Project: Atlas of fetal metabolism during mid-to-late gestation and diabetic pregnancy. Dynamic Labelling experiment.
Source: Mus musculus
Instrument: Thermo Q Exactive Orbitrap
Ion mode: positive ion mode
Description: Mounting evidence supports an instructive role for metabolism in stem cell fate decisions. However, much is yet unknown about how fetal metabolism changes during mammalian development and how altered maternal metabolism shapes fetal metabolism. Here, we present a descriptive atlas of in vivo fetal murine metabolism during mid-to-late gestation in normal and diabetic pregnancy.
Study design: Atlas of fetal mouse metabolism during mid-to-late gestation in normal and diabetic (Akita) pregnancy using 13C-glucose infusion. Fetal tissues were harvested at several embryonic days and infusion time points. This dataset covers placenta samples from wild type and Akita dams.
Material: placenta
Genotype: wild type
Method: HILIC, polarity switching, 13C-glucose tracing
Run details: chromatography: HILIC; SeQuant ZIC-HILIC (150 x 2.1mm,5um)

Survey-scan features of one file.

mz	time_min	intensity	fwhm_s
900.295	9.52	1.3e4	17
621.943	9.52	1.2e4	27
831.582	9.52	1.1e4	20
997.899	9.52	1.1e4	17
809.164	9.52	1.0e4	24
242.906	9.52	7.9e3	51
236.081	9.52	7.5e3	131
202.885	9.52	7.0e3	54
997.700	9.52	6.7e3	14
831.415	9.52	5.8e3	24
94.065	9.52	4.5e3	14
445.163	9.58	2.6e4	20
144.993	9.58	1.4e4	36
168.946	9.58	1.3e4	34
274.909	9.58	1.1e4	20
266.896	9.58	7.7e3	14
166.974	9.58	7.1e3	41
160.966	9.58	7.0e3	58
234.088	9.58	6.5e3	63
78.896	9.58	6.1e3	17
221.149	9.64	6.4e4	20
230.963	9.64	3.6e4	17
252.945	9.64	1.7e4	13
426.006	9.64	1.7e4	14
112.116	9.64	1.7e4	191
161.128	9.64	1.1e4	30
143.001	9.64	1.0e4	13
121.101	9.64	4.2e3	48
404.024	9.69	7.7e4	20
260.196	9.69	5.6e4	17
208.982	9.69	4.9e4	20
146.117	9.69	2.7e4	30
538.165	9.69	1.4e4	13
235.169	9.69	4.3e3	17
140.994	9.75	6.8e4	20
148.060	9.75	6.7e4	23
248.076	9.75	6.0e4	13
327.078	9.75	5.1e4	17
308.090	9.75	4.7e4	23
238.037	9.75	3.5e4	10
305.097	9.75	3.4e4	13
190.010	9.75	2.4e4	23
844.582	9.75	1.9e4	13
343.052	9.75	1.7e4	13
333.085	9.75	1.3e4	16
222.112	9.75	1.0e4	191
870.304	9.75	9.0e3	36
211.992	9.75	8.6e3	13
329.004	9.75	6.9e3	130
283.174	9.75	6.5e3	39
228.231	9.75	5.6e3	418
153.127	9.75	5.0e3	294
484.115	9.80	9.0e4	16
212.086	9.80	8.9e4	26
212.084	9.80	8.7e4	23
444.030	9.80	7.9e4	19
590.088	9.80	4.5e4	19
190.049	9.80	4.4e4	347
262.050	9.80	3.9e4	23
348.069	9.80	3.4e4	23
194.117	9.80	3.4e4	133
212.080	9.80	3.0e4	16
315.079	9.80	3.0e4	23
190.107	9.80	2.6e4	220
338.340	9.80	2.6e4	234
269.566	9.80	2.4e4	13
126.091	9.80	2.3e4	57
853.054	9.80	1.8e4	16
212.077	9.80	1.6e4	19
277.198	9.80	1.6e4	737
112.108	9.80	1.5e4	60
84.045	9.80	1.4e4	77
667.080	9.80	1.4e4	16
158.081	9.80	1.2e4	133
147.080	9.80	9.6e3	90
290.268	9.80	9.6e3	60
146.081	9.80	9.1e3	67
176.128	9.80	8.8e3	26
320.108	9.80	7.9e3	13
433.329	9.80	7.8e3	161
220.181	9.80	7.1e3	127
156.042	9.80	5.8e3	115
180.101	9.80	5.1e3	53
193.158	9.80	4.8e3	98
187.107	9.80	4.5e3	98
136.112	9.80	4.3e3	23
115.050	9.80	4.1e3	190
651.113	9.85	8.6e4	13
188.175	9.85	7.4e4	240
711.124	9.85	7.3e4	16
755.087	9.85	7.1e4	19
733.106	9.85	6.8e4	19
213.094	9.85	5.3e4	26
613.209	9.85	4.9e4	16
70.570	9.85	4.6e4	16
679.102	9.85	4.4e4	16
277.102	9.85	4.1e4	13
313.063	9.85	4.0e4	16
159.112	9.85	3.9e4	23
298.569	9.85	3.6e4	16
